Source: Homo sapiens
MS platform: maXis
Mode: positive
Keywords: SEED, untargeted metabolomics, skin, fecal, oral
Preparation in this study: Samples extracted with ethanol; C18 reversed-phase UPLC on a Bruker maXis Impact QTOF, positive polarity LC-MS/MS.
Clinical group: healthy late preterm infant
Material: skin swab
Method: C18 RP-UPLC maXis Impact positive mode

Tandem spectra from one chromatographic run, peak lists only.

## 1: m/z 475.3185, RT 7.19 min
       mz       int
 133.0890         6
 472.3085        23
 472.8108        15
 473.3560        97
 473.8080         3
 475.3178       100

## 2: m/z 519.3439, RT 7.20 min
       mz       int
 133.0889         4
 144.0790         3
 516.3356         8
 516.8359         8
 517.3841        78
 519.3449       100

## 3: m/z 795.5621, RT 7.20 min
       mz       int
 133.0889         1
 177.1163         1
 337.1102         1
 793.5464         2
 793.9946         1
 795.5628       100

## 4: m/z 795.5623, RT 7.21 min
       mz       int
 133.0891         1
 793.4971         1
 793.5502         2
 795.5623       100

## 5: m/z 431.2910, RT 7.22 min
       mz       int
 133.0894         4
 251.0850         4
 428.2804        24
 428.7826        18
 429.3295       100
 431.2913        39

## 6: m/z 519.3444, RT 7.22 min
       mz       int
  89.0617         2
 133.0904         4
 177.1163         3
 516.3346         8
 516.8391         7
 517.3821        66
 519.3446       100

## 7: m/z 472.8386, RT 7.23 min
       mz       int
  89.0615       100
 124.0828        44
 133.0890        71
 177.1109        50
 218.1084        35
 233.0710        41
 239.0613        37
 251.0831        40
 321.1338        33
 427.3284        87
 450.2915        37
 453.2654        33
 470.3044        39

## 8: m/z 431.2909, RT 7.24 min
       mz       int
  89.0631         5
 133.0891         5
 177.1239         3
 233.0731         5
 251.0858         5
 277.1030         5
 406.2617         5
 428.2849        20
 428.7803        39
 429.3286       100
 431.2899        42

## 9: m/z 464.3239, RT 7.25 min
       mz       int
  85.1050        15
  89.0626        53
 133.0890        29
 156.0756        17
 283.1797        12
 337.1713        12
 433.2052        24
 439.2689        12
 451.2172        26
 452.2126        12
 461.3002        15
 464.3177       100

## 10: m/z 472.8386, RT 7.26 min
       mz       int
  89.0628       100
 133.0884        99
 318.2141        78
 450.2891        93
 470.3007        56

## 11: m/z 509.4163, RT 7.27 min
       mz       int
  89.0625        12
 133.0902        20
 134.0984         5
 177.1173        12
 283.1856         4
 327.2053         5
 483.7982         4
 507.2585         4
 507.3395       100

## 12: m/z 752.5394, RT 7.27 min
       mz       int
 749.5149         2
 752.5381       100

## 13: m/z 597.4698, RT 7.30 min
       mz       int
  71.0886         9
  85.1039        10
  89.0620        58
 111.1200         7
 113.1367         7
 117.0961         7
 133.0892       100
 149.0632         9
 163.0776        11
 175.1003         8
 177.1158        38
 178.1184         7
 221.1410        10
 233.0844        26
 311.2622         7
 362.2362         7
 381.1026        33
 415.2653        13
 479.1788        30
 594.4014        10
 595.3938        44
 595.8751        10

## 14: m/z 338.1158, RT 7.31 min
       mz       int
 161.0687        25
 163.0317        19
 181.0434        22
 207.0576        58
 225.0769        21
 227.1091        28
 233.0746        70
 249.1195        39
 251.0850       100
 277.1035        51
 318.2109        59
 321.1259        34
 338.1127        71

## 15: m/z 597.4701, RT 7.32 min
       mz       int
  71.0877         8
  85.1037        14
  89.0626        75
  99.1207         8
 111.1180         9
 117.0944        10
 127.1517        10
 133.0888       100
 177.1159        51
 183.2134        11
 221.1442         9
 233.0822        12
 311.2577         7
 371.2408         7
 381.0975        20
 407.0685         7
 415.2608         7
 479.1819        12
 548.3597         8
 595.3872        37
 595.8709         9
 597.4667         8

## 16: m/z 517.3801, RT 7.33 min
       mz       int
  89.0639         1
 133.0892         2
 166.0941         1
 177.1176         1
 333.1957         1
 362.2408         1
 449.1784         1
 514.3217         1
 514.8247         1
 515.3595         2
 517.3831       100

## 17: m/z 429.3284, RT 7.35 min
       mz       int
  85.1036         1
  89.0619         1
 102.0706         1
 133.0885         1
 205.0943         1
 207.0591         1
 221.1412         1
 233.0753         1
 251.0855         2
 277.1042         1
 321.1315         1
 406.2663         2
 406.7766         1
 415.2838         1
 429.3282       100

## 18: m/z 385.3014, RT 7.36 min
       mz       int
 133.0880         1
 161.0674         2
 183.0823         2
 207.0606         4
 227.1161         1
 233.0783         2
 251.0854         4
 277.1037         4
 321.1296         2
 362.2406         2
 362.7443         2
 385.3009       100

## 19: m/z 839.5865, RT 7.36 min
       mz       int
 837.5793         1
 839.5894       100

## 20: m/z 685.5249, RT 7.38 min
       mz       int
  85.1049        15
  89.0629        47
  99.1212         7
 111.1200         7
 113.1350         8
 117.0922         8
 127.1537         6
 131.0750         9
 133.0888       100
 134.0925         7
 177.1154        53
 183.2159        14
 221.1385         8
 265.1756         8
 271.2687        11
 355.2879        10
 503.3140         6
 619.4509        10
 636.4154         6
 682.4197        11
 682.4778         6
 683.4360        17

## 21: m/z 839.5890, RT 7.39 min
       mz       int
 133.0898         1
 501.2699         1
 836.6454         1
 837.5887         1
 839.5883       100

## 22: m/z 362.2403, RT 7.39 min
       mz       int
 105.0339         5
 145.0202         5
 145.0907         3
 161.0714         5
 163.0814         5
 181.0412         3
 183.0815         3
 189.0458         3
 205.0934         6
 207.0589        11
 225.0688         3
 233.0766         6
 249.1240         5
 251.0843        18
 252.0906         4
 271.1479         3
 277.1006        18
 319.2298         3
 321.1252         4
 340.2245        16
 340.7307         3
 362.2406       100

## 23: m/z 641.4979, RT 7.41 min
       mz       int
  89.0626         9
 133.0893        15
 177.1156         5
 325.2061       100
 326.2096        16
 337.1125        73
 338.1156        13

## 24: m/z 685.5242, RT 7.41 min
       mz       int
  85.1039        14
  89.0626        40
 113.1346         5
 133.0895       100
 141.1683         5
 177.1171        48
 178.1200         6
 183.2157        16
 221.1445         9
 271.2698         9
 315.2992         8
 316.3021         6
 325.2054         5
 355.2825         6
 384.2515         8
 385.1889         5
 619.4438         9
 636.4215         8
 651.4002         5
 682.4551         8
 683.4282        10
 685.5215         7

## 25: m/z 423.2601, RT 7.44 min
       mz       int
 134.9870         9
 152.9984        40
 162.9827        31
 180.9938       100
 181.9974         4
 199.0049        16
 237.0575         5

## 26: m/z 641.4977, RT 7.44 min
       mz       int
  85.1045         4
  89.0627        11
 133.0888        26
 134.0904         3
 177.1167        10
 183.2159         4
 325.2063       100
 326.2107        18
 327.2129         3
 337.1131        74
 338.1147        10
 428.2799         7
 428.7840         4
 575.4245         4
 639.4216         4

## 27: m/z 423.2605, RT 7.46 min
       mz       int
 134.9872        12
 152.9983        50
 162.9829        34
 180.9937       100
 181.9976         5
 199.0047        16
 237.0568         4

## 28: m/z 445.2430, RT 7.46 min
       mz       int
 179.0721         4
 259.0409         3
 315.1035         5
 389.1790         7
 443.3445       100
 445.2426        14

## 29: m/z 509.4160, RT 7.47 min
       mz       int
  71.0899        11
  85.1048        17
  89.0625        56
 133.0887       100
 134.0889        10
 177.1148        23
 257.0515        10
 274.1852         9
 283.1830        10
 285.0424        12
 296.1986        90
 296.7062        13
 297.2007         8
 327.2099        17
 339.0976        11
 367.0901        13
 385.1015         8
 441.1672        21
 442.1674         8
 475.2786         8
 507.2116        10
 507.3272        20

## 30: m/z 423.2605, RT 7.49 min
       mz       int
 134.9876        11
 152.9982        47
 162.9826        33
 180.9939       100
 181.9965         4
 199.0044        16
 237.0569         4

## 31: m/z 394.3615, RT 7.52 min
       mz       int
  89.0624       100
 133.0884        67
 151.0993        20
 177.1155        18
 195.1274        72
 377.3317        17

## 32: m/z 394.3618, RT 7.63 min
       mz       int
  85.1035        24
  89.0634       100
 133.0891        69
 149.0623        25
 151.1004        33
 177.1147        37
 195.1295        39
 377.3278        24
 392.2710        22

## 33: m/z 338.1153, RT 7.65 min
       mz       int
 163.0327        22
 207.0585        24
 233.0740        19
 249.1213        18
 338.1116       100

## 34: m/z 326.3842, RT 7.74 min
       mz       int
 184.2088         1
 186.2255        18
 187.2273         3
 197.0154         1
 303.2065         1
 326.3850       100

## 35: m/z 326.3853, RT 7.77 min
       mz       int
 184.2113         2
 186.2244        19
 187.2264         3
 197.0161         1
 215.0275         1
 326.3840       100

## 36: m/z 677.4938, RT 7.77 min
       mz       int
 337.1119        29
 338.1150         5
 365.1423        64
 366.1468        10
 677.4941       100

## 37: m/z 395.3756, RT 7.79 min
       mz       int
  93.0732        21
 105.0695        36
 107.0902        21
 117.0715        24
 121.1058        22
 129.0706        21
 131.0906        27
 133.1070        22
 137.1353        22
 145.1039       100
 147.1179        48
 157.1044        31
 159.1186        35
 173.1367        23
 185.1353        30
 195.1259        26
 199.1479        30
 255.2146        30
 337.1125        31
 395.3750        88

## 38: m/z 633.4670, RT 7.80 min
       mz       int
 261.1138         1
 337.1125         1
 409.1295         1
 630.2572         3
 631.2573         1
 631.3597         1
 631.4346         1
 633.4676       100

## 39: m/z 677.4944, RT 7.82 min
       mz       int
 337.1107        41
 338.1140         6
 365.1426       100
 366.1497        20
 677.4926        87

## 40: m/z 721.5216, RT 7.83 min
       mz       int
 719.4496         2
 721.5203       100

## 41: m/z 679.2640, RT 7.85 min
       mz       int
 337.1106        42
 338.1149         8
 365.1436       100
 366.1461        21
 367.1445         5
 677.4957        94

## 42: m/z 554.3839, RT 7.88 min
       mz       int
 551.3727         6
 551.8829         4
 554.3820       100

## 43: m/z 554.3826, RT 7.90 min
       mz       int
 551.3572         5
 554.3828       100

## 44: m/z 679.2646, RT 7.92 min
       mz       int
 337.1116        50
 338.1118         7
 365.1436       100
 366.1451        22
 677.4935        49

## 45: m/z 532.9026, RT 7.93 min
       mz       int
 117.0949         7
 530.3999         5
 531.3958       100

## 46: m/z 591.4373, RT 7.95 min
       mz       int
 337.1084         3
 411.3698       100
 412.3727        35
 413.3768         5
 429.3808         5
 589.4391        67
 591.4432         4

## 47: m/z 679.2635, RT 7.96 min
       mz       int
 337.1108        54
 338.1153        11
 365.1427       100
 366.1450        23
 677.4946        67

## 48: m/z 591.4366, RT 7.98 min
       mz       int
 411.3706       100
 412.3749        30
 413.3749         4
 429.3846         5
 589.4401        68
 591.4412         5

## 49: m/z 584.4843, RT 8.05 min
       mz       int
 133.0871        72
 267.1558       100
 337.1115        83
 483.3814        80
 558.0217        89
 581.3738        83

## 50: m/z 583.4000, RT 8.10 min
       mz       int
 133.0890         3
 153.0930         3
 267.1624         6
 337.1137         4
 483.3846         2
 558.0268         4
 580.4067         2
 581.3732         4
 583.4045       100

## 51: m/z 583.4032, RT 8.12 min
       mz       int
 177.1160         2
 337.1076         3
 483.3824         3
 558.0269         2
 580.3872         2
 581.3883         4
 583.4027       100

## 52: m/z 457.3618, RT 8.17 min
       mz       int
 149.0632         5
 215.1425         4
 421.3523         8
 422.3581         5
 437.3491         4
 439.3618         2
 455.3629        12
 457.3599       100

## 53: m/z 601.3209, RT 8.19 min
       mz       int
 159.0193         1
 177.0319         3
 179.0712        12
 197.0814         2
 213.0320         1
 259.0383        16
 260.0450         1
 315.1022        38
 316.1069         5
 365.1434         2
 371.1332         2
 443.1878         3
 471.1825        10
 472.1868         3
 499.2506        10
 500.2594         3
 501.2690         4
 527.2463        16
 528.2508         4
 545.2573        16
 546.2653         4
 601.3217       100

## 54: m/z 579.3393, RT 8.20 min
       mz       int
 152.9973         8
 162.9817         7
 180.9929        45
 199.0049         8
 216.9940         7
 219.0091        10
 235.0039        32
 237.0555         8
 244.9902        17
 262.9994       100
 264.0020         8
 281.0131         4
 291.0683         5
 293.1185         4
 319.0630        17
 375.1284         5
 393.1390         6
 449.1990         7

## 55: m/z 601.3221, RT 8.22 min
       mz       int
 177.0327         2
 179.0713        11
 259.0382        14
 260.0398         1
 315.1032        34
 316.1039         5
 369.1154         2
 427.1945         2
 443.1884         4
 445.2038         2
 471.1851         9
 472.1890         2
 489.1946         1
 499.2526        13
 500.2545         4
 501.2677         4
 502.2700         2
 527.2481        15
 528.2503         5
 545.2604        14
 546.2643         5
 601.3224       100

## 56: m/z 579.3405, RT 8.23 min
       mz       int
 152.9958         5
 162.9813         8
 180.9930        47
 181.9968         3
 191.0149         4
 199.0036         9
 216.9934         9
 219.0089         8
 235.0041        33
 237.0561         9
 244.9887        19
 262.9998       100
 264.0015        10
 281.0118         5
 291.0683         4
 293.1200         3
 319.0648        15
 337.0733         4
 375.1280         4
 393.1406         6
 449.2026         7

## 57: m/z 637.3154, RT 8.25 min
       mz       int
 147.1197         8
 239.0499         4
 337.0307        23
 338.0324         3
 393.0925        33
 394.0983         6
 469.1265         3
 525.1890        29
 526.1920         7
 581.2518       100
 582.2553        31
 583.2598         5
 637.3162        43

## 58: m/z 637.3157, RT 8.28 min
       mz       int
 147.1190         7
 239.0507         4
 337.0288        26
 338.0326         4
 393.0927        34
 394.0963         7
 469.1248         6
 525.1890        29
 526.1904         9
 581.2523       100
 582.2549        33
 583.2573         6
 637.3163        37

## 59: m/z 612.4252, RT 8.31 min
       mz       int
 269.1369         3
 315.1007         3
 317.1810         3
 337.1089         4
 609.3651         3
 612.4239       100

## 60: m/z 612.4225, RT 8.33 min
       mz       int
 269.1375         2
 315.1025         3
 317.1774         2
 337.1082         2
 609.3409         3
 609.3790         2
 609.4175         2
 612.4225       100

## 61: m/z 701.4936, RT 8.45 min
       mz       int
 337.1113         4
 365.1430         6
 659.3041         5
 701.4926       100

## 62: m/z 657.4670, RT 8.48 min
       mz       int
 261.1129         4
 337.1031         5
 338.1102         6
 655.4593         5
 657.4645       100

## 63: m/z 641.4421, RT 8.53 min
       mz       int
 325.2045         5
 337.1114         7
 638.4078         4
 638.4502         4
 639.4365         3
 641.4438       100
